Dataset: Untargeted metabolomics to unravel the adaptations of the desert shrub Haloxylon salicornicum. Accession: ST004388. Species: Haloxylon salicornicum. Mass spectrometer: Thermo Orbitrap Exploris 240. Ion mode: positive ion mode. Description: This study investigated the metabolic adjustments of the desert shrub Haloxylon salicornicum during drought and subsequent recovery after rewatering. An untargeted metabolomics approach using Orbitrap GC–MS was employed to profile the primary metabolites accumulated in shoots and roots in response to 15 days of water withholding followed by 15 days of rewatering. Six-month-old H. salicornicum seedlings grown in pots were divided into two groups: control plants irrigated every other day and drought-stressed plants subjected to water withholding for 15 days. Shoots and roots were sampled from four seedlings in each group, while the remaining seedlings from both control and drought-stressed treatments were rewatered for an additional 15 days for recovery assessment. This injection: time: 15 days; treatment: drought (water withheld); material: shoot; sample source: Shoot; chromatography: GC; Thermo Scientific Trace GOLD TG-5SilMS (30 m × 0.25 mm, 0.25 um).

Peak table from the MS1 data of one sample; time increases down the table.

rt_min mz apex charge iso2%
12.37 74.046 9.6e6 - -
12.37 244.155 1.0e7 1 6
12.37 91.057 1.2e7 1 -
12.37 117.073 9.9e6 1 3
12.37 116.089 2.5e7 1 3
12.37 292.134 1.3e7 - -
12.39 103.057 1.7e7 1 -
12.41 43.054 1.9e7 - -
12.42 43.054 4.1e7 - -
12.42 70.078 1.0e7 - -
12.42 217.107 1.0e7 1 7
12.42 41.039 3.2e7 - -
12.42 241.082 1.4e7 1 7
12.43 43.054 6.8e7 - -
12.43 41.039 4.7e7 - -
12.43 56.062 2.1e7 1 -
12.43 39.023 1.1e7 1 2
12.43 41.039 5.1e7 1 1
12.43 97.101 1.2e7 1 -
12.43 55.054 5.0e7 1 1
12.43 85.101 4.2e7 1 -
12.43 56.062 2.4e7 1 -
12.43 83.085 1.6e7 1 -
12.43 41.039 5.2e7 1 1
12.43 69.070 3.2e7 1 -
12.43 70.078 1.9e7 - -
12.43 67.054 1.4e7 - -
12.44 41.039 4.0e7 - -
12.44 43.054 3.4e7 - -
12.45 43.054 2.3e7 - -
12.45 57.070 3.4e7 - -
12.47 284.113 1.2e7 1 7
12.51 73.047 5.6e7 - -
12.51 217.107 2.1e7 1 -
12.53 129.073 1.7e7 - -
12.53 70.065 1.6e7 - -
12.55 74.042 2.3e7 - -
12.55 91.057 1.4e7 - -
12.55 92.053 1.3e7 - -
12.55 144.108 1.1e7 1 -
12.56 102.073 2.4e7 1 4
12.56 74.042 3.1e7 - -
12.56 128.089 2.0e7 - -
12.56 91.057 2.0e7 - -
12.56 218.102 1.9e7 - -
12.56 100.058 5.3e7 1 4
12.56 45.016 2.7e7 1 4
12.56 147.065 2.2e7 - -
12.56 92.053 1.9e7 - -
12.56 59.031 1.9e7 1 4
12.56 348.208 1.4e7 1 13
12.56 204.099 1.4e7 1 7
12.56 216.123 1.1e7 - -
12.56 162.113 2.2e7 - -
12.56 74.046 1.9e7 - -
12.56 115.081 1.4e7 1 20
12.56 61.010 1.3e7 - -
12.60 61.010 1.1e7 - -
12.61 56.050 1.3e7 1 -
12.61 74.046 1.4e7 1 2
12.61 100.058 2.3e7 1 5
12.61 61.010 1.3e7 - -
12.61 59.031 1.1e7 - -
12.61 75.026 6.2e7 - -
12.61 156.084 4.8e7 1 4
12.61 230.103 2.7e7 - -
12.61 147.066 2.5e7 1 9
12.61 140.053 1.9e7 1 -
12.61 105.033 1.8e7 - -
12.61 167.055 9.9e6 - -
12.61 84.044 2.8e7 1 5
12.61 45.016 2.5e7 - -
12.61 91.057 1.4e7 1 -
12.61 56.050 1.2e7 - -
12.61 151.024 2.0e7 - -
12.61 61.011 1.2e7 - -
12.61 84.044 2.5e7 - -
12.66 45.016 1.1e7 - -
12.66 45.016 1.8e7 - -
12.67 61.010 1.5e7 - -
12.67 74.046 1.7e7 1 3
12.67 91.054 2.2e7 1 -
12.67 74.050 1.1e7 - -
12.67 266.139 1.3e7 1 -
12.67 59.031 9.9e6 - -
12.68 100.058 3.1e7 1 -
12.68 45.016 2.8e7 - -
12.68 61.011 1.3e7 - -
12.68 75.044 1.1e7 - -
12.69 204.100 2.9e7 1 7
12.69 59.031 1.0e7 - -
12.69 189.076 1.2e7 1 8
12.70 75.026 4.1e7 - -
12.70 59.031 1.5e7 - -
12.70 129.037 6.2e7 1 9
12.70 217.107 4.7e7 1 -
12.70 91.057 2.1e7 - -
12.70 151.024 3.5e7 - -
12.70 133.014 1.3e7 - -
12.70 61.011 1.2e7 - -
